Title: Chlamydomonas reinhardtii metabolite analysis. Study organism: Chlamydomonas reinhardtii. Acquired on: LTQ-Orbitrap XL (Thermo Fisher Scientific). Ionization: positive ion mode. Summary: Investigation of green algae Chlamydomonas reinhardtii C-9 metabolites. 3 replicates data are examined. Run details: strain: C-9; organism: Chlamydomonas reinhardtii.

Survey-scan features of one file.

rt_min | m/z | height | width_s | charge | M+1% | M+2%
16.83 | 504.8670 | 3.4e4 | 25 | - | - | -
16.88 | 204.0978 | 3.8e4 | 13 | - | - | -
16.92 | 427.1222 | 9.9e4 | 13 | - | - | -
16.92 | 637.2662 | 4.4e4 | 12 | - | - | -
16.92 | 560.1090 | 4.1e4 | 21 | - | - | -
16.92 | 641.2698 | 3.4e4 | 23 | - | - | -
16.98 | 220.0481 | 1.2e5 | 23 | - | - | -
16.98 | 190.0560 | 9.9e4 | 58 | - | - | -
16.98 | 810.3783 | 3.9e4 | 69 | 2 | 75 | -
16.98 | 1717.7993 | 3.7e4 | 70 | - | - | -
16.98 | 1123.6261 | 3.4e4 | 62 | 1 | 68 | -
16.98 | 236.1492 | 3.2e4 | 31 | - | - | -
17.04 | 464.1973 | 1.7e5 | 14 | 1 | 14 | -
17.04 | 341.1318 | 1.2e5 | 56 | - | - | -
17.04 | 981.4731 | 1.0e5 | 17 | 2 | 95 | -
17.04 | 341.1223 | 8.7e4 | 58 | - | - | -
17.04 | 296.0664 | 6.9e4 | 56 | - | - | -
17.04 | 1114.5517 | 6.7e4 | 64 | - | - | -
17.04 | 273.1227 | 5.6e4 | 58 | - | - | -
17.04 | 395.0511 | 5.5e4 | 53 | - | - | -
17.04 | 304.1138 | 5.1e4 | 22 | - | - | -
17.04 | 827.3501 | 5.0e4 | 12 | - | - | -
17.04 | 781.2251 | 4.0e4 | 14 | - | - | -
17.04 | 176.1029 | 3.8e4 | 20 | - | - | -
17.04 | 810.9413 | 3.3e4 | 33 | - | - | -
17.04 | 1123.7379 | 3.2e4 | 51 | 1 | 71 | -
17.08 | 222.0059 | 1.7e5 | 61 | - | - | -
17.08 | 206.0336 | 1.7e5 | 56 | - | - | -
17.08 | 423.1372 | 1.1e5 | 46 | 1 | 15 | -
17.08 | 1620.8252 | 1.0e5 | 79 | - | - | -
17.08 | 348.1400 | 5.1e4 | 24 | - | - | -
17.08 | 810.4455 | 3.8e4 | 71 | 2 | 80 | -
17.08 | 1614.1903 | 3.6e4 | 34 | 3 | 310 | -
17.12 | 258.1311 | 6.6e4 | 51 | - | - | -
17.16 | 198.0526 | 2.1e5 | 15 | - | - | -
17.16 | 917.9429 | 9.3e4 | 17 | 2 | 95 | -
17.16 | 297.0742 | 8.5e4 | 48 | - | - | -
17.16 | 1390.1157 | 7.1e4 | 36 | 1 | 25 | -
17.16 | 1389.7815 | 6.7e4 | 41 | 1 | 57 | -
17.16 | 1037.0923 | 3.3e4 | 27 | - | - | -
17.20 | 238.0450 | 1.9e5 | 17 | - | - | -
17.20 | 243.1550 | 1.3e5 | 51 | - | - | -
17.20 | 471.1907 | 1.1e5 | 61 | - | - | -
17.20 | 413.2660 | 6.0e4 | 67 | - | - | -
17.20 | 431.1188 | 5.3e4 | 12 | - | - | -
17.20 | 379.0787 | 5.0e4 | 56 | - | - | -
17.20 | 260.0269 | 4.3e4 | 17 | - | - | -
17.20 | 597.1667 | 3.2e4 | 15 | - | - | -
17.24 | 1383.7908 | 3.8e4 | 62 | - | - | -
17.24 | 485.1739 | 3.4e4 | 12 | - | - | -
17.28 | 327.1073 | 8.0e4 | 51 | - | - | -
17.28 | 1383.4567 | 6.0e4 | 83 | - | - | -
17.32 | 1619.8225 | 1.1e5 | 133 | - | - | -
17.36 | 163.0713 | 1.4e5 | 36 | - | - | -
17.36 | 1390.4501 | 6.3e4 | 47 | - | - | -
17.36 | 1357.4116 | 5.5e4 | 36 | - | - | -
17.36 | 369.1614 | 4.4e4 | 19 | - | - | -
17.36 | 352.1002 | 3.2e4 | 45 | - | - | -
17.40 | 469.1441 | 1.4e5 | 31 | - | - | -
17.40 | 1115.0534 | 8.0e4 | 70 | - | - | -
17.40 | 503.1847 | 6.3e4 | 39 | - | - | -
17.40 | 248.0876 | 6.1e4 | 19 | - | - | -
17.40 | 311.1298 | 6.0e4 | 51 | - | - | -
17.40 | 1357.0775 | 5.8e4 | 44 | 1 | 29 | -
17.40 | 736.4776 | 4.9e4 | 64 | - | - | -
17.40 | 1382.1196 | 4.5e4 | 74 | 3 | 193 | -
17.40 | 637.2663 | 3.5e4 | 15 | - | - | -
17.44 | 343.0797 | 7.1e4 | 56 | - | - | -
17.44 | 248.1240 | 5.8e4 | 39 | - | - | -
17.44 | 919.9397 | 3.6e4 | 58 | 1 | 45 | -
17.48 | 601.1615 | 4.3e4 | 36 | - | - | -
17.52 | 1080.8861 | 9.0e4 | 105 | - | - | -
17.52 | 1081.2199 | 7.7e4 | 105 | - | - | -
17.56 | 1356.7433 | 6.8e4 | 46 | 1 | 47 | -
17.56 | 879.4486 | 3.5e4 | 77 | - | - | -
17.56 | 370.0521 | 3.5e4 | 43 | - | - | -
17.56 | 920.4413 | 3.2e4 | 53 | - | - | -
17.60 | 1109.6624 | 8.9e4 | 463 | 1 | 66 | -
17.60 | 1115.5549 | 5.9e4 | 64 | - | - | -
17.60 | 249.0716 | 3.7e4 | 30 | - | - | -
17.60 | 1123.7189 | 3.7e4 | 159 | 1 | 67 | -
17.64 | 1080.2177 | 6.3e4 | 70 | 3 | 162 | -
17.64 | 463.1669 | 5.6e4 | 24 | 1 | 20 | -
17.64 | 810.4393 | 3.6e4 | 37 | 2 | 84 | -
17.64 | 1123.6261 | 3.5e4 | 118 | - | - | -
17.64 | 1123.6122 | 3.5e4 | 41 | - | - | -
17.64 | 286.0153 | 3.2e4 | 179 | - | - | -
17.68 | 266.1233 | 6.4e4 | 20 | - | - | -
17.73 | 810.8843 | 3.3e4 | 46 | - | - | -
17.76 | 229.1410 | 1.5e5 | 481 | - | - | -
17.76 | 378.0425 | 3.6e4 | 111 | - | - | -
17.81 | 1127.6901 | 8.0e4 | 458 | - | - | -
17.85 | 261.1307 | 3.6e4 | 634 | - | - | -
17.85 | 361.2347 | 3.4e4 | 182 | - | - | -
17.90 | 262.1032 | 9.6e4 | 32 | - | - | -
17.90 | 866.8919 | 5.4e4 | 90 | - | - | -
17.94 | 176.0917 | 9.1e4 | 87 | - | - | -
17.94 | 204.0979 | 7.0e4 | 29 | - | - | -
17.94 | 190.0822 | 6.8e4 | 29 | - | - | -
17.94 | 215.1253 | 4.5e4 | 153 | - | - | -
18.04 | 251.0613 | 5.4e4 | 30 | - | - | -
18.04 | 881.8868 | 4.7e4 | 70 | - | - | -
18.10 | 832.8980 | 1.9e5 | 342 | - | - | -
18.10 | 189.0869 | 1.3e5 | 27 | - | - | -
18.10 | 164.9300 | 1.1e5 | 76 | - | - | -
18.10 | 276.1189 | 5.7e4 | 27 | - | - | -
18.10 | 248.0876 | 5.4e4 | 27 | - | - | -
18.10 | 338.0746 | 3.7e4 | 25 | - | - | -
18.10 | 436.8795 | 3.1e4 | 76 | - | - | -
18.15 | 833.3995 | 8.0e4 | 100 | - | - | -
18.15 | 482.7102 | 6.5e4 | 40 | 2 | 45 | -
18.15 | 322.1424 | 3.4e4 | 43 | - | - | -
18.20 | 294.9388 | 1.4e5 | 74 | - | - | -
18.20 | 300.9047 | 7.0e4 | 76 | - | - | -
18.20 | 313.0293 | 5.2e4 | 54 | - | - | -
18.20 | 372.4700 | 4.5e4 | 25 | 3 | 51 | -
18.20 | 810.3706 | 3.7e4 | 39 | - | - | -
18.26 | 235.1848 | 1.1e5 | 22 | - | - | -
18.26 | 232.9174 | 7.5e4 | 75 | - | - | -
18.26 | 174.9380 | 4.5e4 | 66 | - | - | -
18.26 | 273.0369 | 4.4e4 | 60 | - | - | -
18.26 | 368.8921 | 4.3e4 | 73 | - | - | -
18.26 | 498.9010 | 4.2e4 | 66 | - | - | -
18.26 | 378.9001 | 3.7e4 | 65 | - | - | -
18.26 | 278.0982 | 3.5e4 | 22 | - | - | -
18.26 | 521.1724 | 3.4e4 | 19 | - | - | -
18.26 | 310.9127 | 3.2e4 | 76 | - | - | -
18.30 | 810.3801 | 4.5e4 | 77 | - | - | -
18.30 | 278.9228 | 4.0e4 | 66 | - | - | -
18.30 | 219.0975 | 3.6e4 | 25 | - | - | -
18.36 | 832.3966 | 2.0e5 | 363 | - | - | -
18.36 | 234.1084 | 1.1e5 | 26 | - | - | -
18.36 | 866.3905 | 6.2e4 | 85 | - | - | -
18.36 | 158.9220 | 3.2e4 | 65 | - | - | -
18.36 | 372.0987 | 3.2e4 | 174 | - | - | -
18.41 | 362.9262 | 1.4e5 | 71 | - | - | -
18.41 | 221.0767 | 1.1e5 | 23 | - | - | -
18.41 | 490.7258 | 1.1e5 | 42 | 2 | 49 | -
18.41 | 242.9253 | 9.0e4 | 76 | - | - | -
18.41 | 210.9354 | 7.3e4 | 76 | - | - | -
18.41 | 338.1321 | 5.1e4 | 22 | - | - | -
18.41 | 565.6930 | 4.1e4 | 32 | - | - | -
18.41 | 900.8859 | 3.5e4 | 78 | - | - | -
18.46 | 587.2294 | 1.8e5 | 16 | 1 | 24 | -
18.46 | 327.4862 | 1.6e5 | 45 | 3 | 53 | -
18.46 | 527.1581 | 1.1e5 | 20 | 1 | 18 | -
18.46 | 415.1954 | 7.2e4 | 47 | - | - | -
18.52 | 346.1608 | 4.1e4 | 19 | - | - | -
18.52 | 377.1298 | 3.4e4 | 32 | 3 | 57 | -
18.58 | 430.9135 | 8.7e4 | 71 | - | - | -
18.58 | 358.1607 | 5.4e4 | 23 | - | - | -
18.58 | 565.1912 | 5.2e4 | 32 | - | - | -
18.63 | 1087.4903 | 6.5e4 | 23 | 1 | 57 | -
18.63 | 264.1076 | 3.2e4 | 29 | - | - | -
18.63 | 226.0798 | 3.2e4 | 23 | - | - | -
18.68 | 550.1180 | 6.2e4 | 16 | - | - | -
18.68 | 900.3842 | 3.9e4 | 77 | - | - | -
18.68 | 164.0083 | 3.3e4 | 28 | - | - | -
18.68 | 833.9003 | 3.2e4 | 120 | - | - | -
18.79 | 386.0470 | 1.8e5 | 54 | 1 | 9 | -
18.79 | 262.1033 | 6.2e4 | 22 | - | - | -
18.79 | 248.0876 | 5.9e4 | 28 | - | - | -
18.79 | 408.0289 | 5.5e4 | 44 | - | - | -
18.79 | 796.3904 | 5.4e4 | 30 | - | - | -
18.79 | 365.1053 | 5.0e4 | 13 | - | - | -
18.79 | 480.1125 | 3.8e4 | 33 | - | - | -
18.79 | 402.9775 | 3.5e4 | 99 | - | - | -
18.84 | 372.9882 | 7.3e4 | 67 | - | - | -
18.84 | 235.1747 | 7.0e4 | 68 | - | - | -
18.90 | 235.1869 | 5.3e4 | 42 | - | - | -
18.90 | 810.8807 | 4.2e4 | 68 | 2 | 51 | -
18.90 | 951.4211 | 3.6e4 | 56 | 2 | 105 | -
18.95 | 234.1084 | 1.5e5 | 21 | - | - | -
18.95 | 822.9094 | 1.2e5 | 383 | - | - | -
18.95 | 507.1294 | 8.3e4 | 14 | - | - | -
18.95 | 795.8888 | 5.5e4 | 27 | 1 | 35 | -
18.95 | 440.9756 | 3.6e4 | 45 | - | - | -
18.95 | 700.3931 | 3.3e4 | 35 | 2 | 81 | -
18.95 | 575.1169 | 3.2e4 | 14 | - | - | -
18.99 | 255.1073 | 1.3e5 | 17 | - | - | -
18.99 | 569.3204 | 1.1e5 | 29 | 2 | 48 | -
18.99 | 538.2340 | 5.6e4 | 11 | - | - | -
18.99 | 1202.5174 | 4.0e4 | 19 | 1 | 50 | -
18.99 | 455.1162 | 3.7e4 | 14 | - | - | -
19.04 | 940.4298 | 8.7e4 | 71 | 2 | 83 | -
19.04 | 587.2294 | 7.9e4 | 17 | - | - | -
19.04 | 810.4438 | 5.4e4 | 77 | - | - | -
19.04 | 786.2054 | 5.0e4 | 14 | - | - | -
19.04 | 764.2234 | 4.9e4 | 14 | - | - | -
19.08 | 348.0610 | 1.0e5 | 36 | - | - | -
19.08 | 468.0290 | 3.7e4 | 42 | - | - | -
19.13 | 608.1001 | 2.0e5 | 30 | 1 | 15 | -
19.13 | 652.0640 | 1.2e5 | 39 | - | - | -
19.13 | 528.0090 | 1.0e5 | 45 | 1 | 13 | -
19.13 | 490.0110 | 7.9e4 | 42 | - | - | -
19.13 | 994.9373 | 6.5e4 | 39 | 1 | 62 | -
19.13 | 234.5388 | 5.4e4 | 36 | - | - | -
19.13 | 278.0634 | 5.2e4 | 71 | - | - | -
19.13 | 1005.9284 | 5.0e4 | 33 | 1 | 56 | -
19.13 | 977.1455 | 4.7e4 | 25 | - | - | -
